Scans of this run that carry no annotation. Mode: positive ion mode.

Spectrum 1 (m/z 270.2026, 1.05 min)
98.0648 10
113.1135 7
138.1349 5
141.1076 9
166.1260 7
183.1539 41
184.1567 6
211.1488 100
212.1505 12
253.1686 4

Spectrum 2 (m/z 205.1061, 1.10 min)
91.0599 9
115.0600 39
116.0633 10
117.0651 27
118.0711 100
119.0732 9
130.0705 27
132.0863 21
142.0718 31
143.0780 63
144.0835 39
146.0652 53
147.0658 5
159.0968 7
170.0647 17
188.0798 5

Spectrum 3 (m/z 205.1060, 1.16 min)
91.0585 8
115.0603 40
116.0624 5
117.0654 23
118.0710 100
119.0750 7
130.0717 19
132.0859 27
142.0705 29
143.0779 52
144.0856 32
146.0648 39
147.0668 6
159.0972 9
170.0664 10
188.0742 7

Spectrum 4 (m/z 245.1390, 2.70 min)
98.0654 22
103.0572 13
120.0873 75
121.0905 6
126.0796 5
153.0721 19
154.0794 100
155.0828 12
172.1178 21
173.1239 7
217.1394 9
218.1414 5

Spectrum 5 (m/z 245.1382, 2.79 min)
98.0639 9
103.0598 11
120.0865 68
121.0909 5
125.0765 6
137.0779 7
148.0780 6
153.0715 15
154.0795 100
155.0813 6
172.1178 30
217.1400 13

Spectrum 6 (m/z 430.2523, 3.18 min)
99.0486 5
102.0959 5
115.0442 10
123.1226 6
159.0719 21
216.1280 100
217.1329 11
242.1434 8

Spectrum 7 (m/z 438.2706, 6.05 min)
266.2514 13
297.2465 100
298.2506 16

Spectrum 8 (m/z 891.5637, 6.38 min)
299.2625 100
300.2665 20
311.2617 94
312.2655 21

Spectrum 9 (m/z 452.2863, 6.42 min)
280.2686 15
311.2628 100
312.2661 19

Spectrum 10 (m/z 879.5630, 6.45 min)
268.2699 6
299.2621 100
300.2669 19
379.2288 5
422.2699 8
440.2797 12

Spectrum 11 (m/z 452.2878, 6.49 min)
280.2678 14
311.2625 100
312.2667 23

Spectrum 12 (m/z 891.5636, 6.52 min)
216.0681 9
268.2689 4
280.2681 5
299.2627 89
300.2673 17
311.2624 100
312.2675 18
379.2278 9
391.2274 7
419.2200 5
422.2697 19
434.2697 14
440.2812 34
441.2874 7
452.2805 29
453.2828 6
462.2637 5

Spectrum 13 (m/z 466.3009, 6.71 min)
294.2835 17
325.2791 100
326.2813 22

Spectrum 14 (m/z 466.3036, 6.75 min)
294.2841 15
325.2778 100
326.2806 19

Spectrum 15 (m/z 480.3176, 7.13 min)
308.2976 14
309.3009 4
339.2930 100
340.2968 24

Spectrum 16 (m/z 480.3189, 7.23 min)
265.2581 4
308.3006 17
339.2936 100
340.2978 27

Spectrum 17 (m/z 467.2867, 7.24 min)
155.0184 5
296.2965 15
327.2922 100
328.2940 19

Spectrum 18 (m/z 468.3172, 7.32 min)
296.2995 15
327.2929 100
328.2952 21

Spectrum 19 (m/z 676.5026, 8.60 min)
237.2244 12
268.2672 11
280.2652 7
299.2621 5
311.2611 6
535.4697 100
536.4750 36
537.4843 45
538.4923 9

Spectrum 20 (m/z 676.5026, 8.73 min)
95.0889 5
121.1072 7
123.1213 5
137.1385 5
237.2264 10
238.2271 4
268.2697 11
280.2707 7
299.2655 11
311.2591 6
535.4709 100
536.4747 38
537.4844 38
538.4876 12

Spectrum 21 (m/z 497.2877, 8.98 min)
309.1258 10
385.1606 13
441.2175 100
442.2170 25

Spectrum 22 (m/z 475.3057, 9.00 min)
251.0508 89
252.0564 10
307.1127 100
308.1185 17
363.1748 76
364.1777 14

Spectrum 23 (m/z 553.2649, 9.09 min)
419.1850 8
497.2809 6
553.2579 100

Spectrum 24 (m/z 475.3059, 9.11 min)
251.0513 93
252.0546 9
253.0557 5
307.1130 100
308.1196 15
363.1738 61
364.1772 13

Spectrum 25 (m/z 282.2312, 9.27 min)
106.0706 6
134.1019 100
135.1037 8
210.1333 22
211.1393 32
212.1444 5

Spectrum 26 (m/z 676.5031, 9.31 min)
109.1077 6
219.2148 5
237.2267 11
239.2389 5
268.2665 14
280.2684 6
299.2592 6
311.2623 5
535.4713 100
536.4746 38
537.4839 48
538.4908 12

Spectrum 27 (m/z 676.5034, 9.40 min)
121.1068 5
135.1230 5
207.2185 5
219.2154 5
237.2246 11
239.2399 4
268.2665 14
280.2691 7
282.2891 5
299.2618 12
311.2596 8
535.4722 100
536.4776 37
537.4888 37
538.4893 16

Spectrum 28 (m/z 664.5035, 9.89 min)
123.1244 5
225.2266 5
268.2695 14
299.2626 16
521.4560 18
522.4595 7
523.4720 100
524.4774 45
525.4783 10

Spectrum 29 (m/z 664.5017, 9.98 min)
207.2149 5
225.2289 5
268.2687 18
299.2621 14
521.4582 16
522.4584 5
523.4731 100
524.4742 40
525.4788 6

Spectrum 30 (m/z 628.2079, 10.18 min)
167.0626 7
207.0362 10
219.1090 8
223.0692 45
224.0716 7
225.0477 30
267.0063 14
275.1680 8
281.0537 13
285.0154 47
286.0128 14
287.0128 8
297.0854 8
299.0671 42
300.0677 12
301.0645 13
341.0192 11
355.0710 100
356.0745 31
357.0715 17
359.0299 27
360.0359 10

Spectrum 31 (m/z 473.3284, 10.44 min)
249.0723 20
305.1344 42
306.1366 7
361.1949 100
362.1974 18
417.2552 8

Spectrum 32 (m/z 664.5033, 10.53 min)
95.0908 7
207.2149 4
268.2684 10
269.2637 4
299.2617 12
521.4593 9
522.4559 5
523.4715 100
524.4750 47
525.4727 6

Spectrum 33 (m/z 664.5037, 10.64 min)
95.0893 5
207.2160 5
225.2233 5
268.2694 24
299.2615 11
521.4520 14
522.4577 7
523.4719 100
524.4741 43
525.4803 9

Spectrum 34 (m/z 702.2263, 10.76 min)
223.0683 35
224.0683 8
225.0485 20
267.0030 9
281.0531 22
285.0137 30
286.0152 7
297.0879 7
299.0646 47
300.0658 13
301.0634 6
341.0200 12
355.0723 100
356.0722 29
357.0703 20
359.0302 54
360.0302 13
361.0283 7
371.1020 12
429.0904 12
430.0873 7
563.5023 10

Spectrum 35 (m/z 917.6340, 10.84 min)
203.1134 6
259.1740 100
260.1780 24
415.1774 24
416.1791 6
471.2393 25
472.2426 6
527.2987 18
528.3051 4
563.2322 6

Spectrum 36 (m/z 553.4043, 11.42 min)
263.2005 5
313.1829 100
314.1871 15
315.1816 7

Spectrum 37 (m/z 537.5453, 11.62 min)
281.2974 16
282.2839 100
283.2846 20
299.0663 9
299.3091 13

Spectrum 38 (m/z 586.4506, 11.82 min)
362.1934 15
418.2502 30
419.2531 10
474.3147 100
475.3151 24
476.3193 6
530.3752 29
531.3849 7
586.4514 4

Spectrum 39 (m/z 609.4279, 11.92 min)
369.2092 100
441.2296 89
442.2270 33
479.2737 49

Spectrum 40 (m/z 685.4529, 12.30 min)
496.2690 100
497.2700 88
609.4025 80

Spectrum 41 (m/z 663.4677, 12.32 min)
327.0777 5
383.1430 15
384.1463 7
439.2018 53
440.2046 13
495.2656 100
496.2686 28
551.3279 54
552.3353 21
607.3912 13

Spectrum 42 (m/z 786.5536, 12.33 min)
123.0973 12
124.0934 100
125.0897 10
439.2073 13
495.2673 34
496.2692 12
551.3262 40
552.3301 12
607.3929 35
608.3901 15
663.4530 10

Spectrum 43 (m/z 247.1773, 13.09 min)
107.0662 6
124.0930 100
125.0948 10
148.0913 36
165.1214 9
189.1186 5

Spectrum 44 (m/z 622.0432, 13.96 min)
125.9996 1
247.9427 1
269.9483 2
274.9414 1
287.9596 1
289.9561 2
290.9415 1
331.9652 2
351.9728 2
353.9677 1
373.9801 1
393.9808 4
413.9899 2
415.9837 2
455.9985 3
476.0052 4
478.0016 6
478.9984 1
540.0188 14
541.0229 2
558.0259 5
622.0446 100

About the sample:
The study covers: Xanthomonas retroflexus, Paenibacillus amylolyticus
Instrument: microTOF LC
Time: 24 h
Medium: 50% tryptic soy agar
Extract: pooled methanol, butanol and ethyl acetate
Data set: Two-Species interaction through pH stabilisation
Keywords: Metabolomics, Bacteria
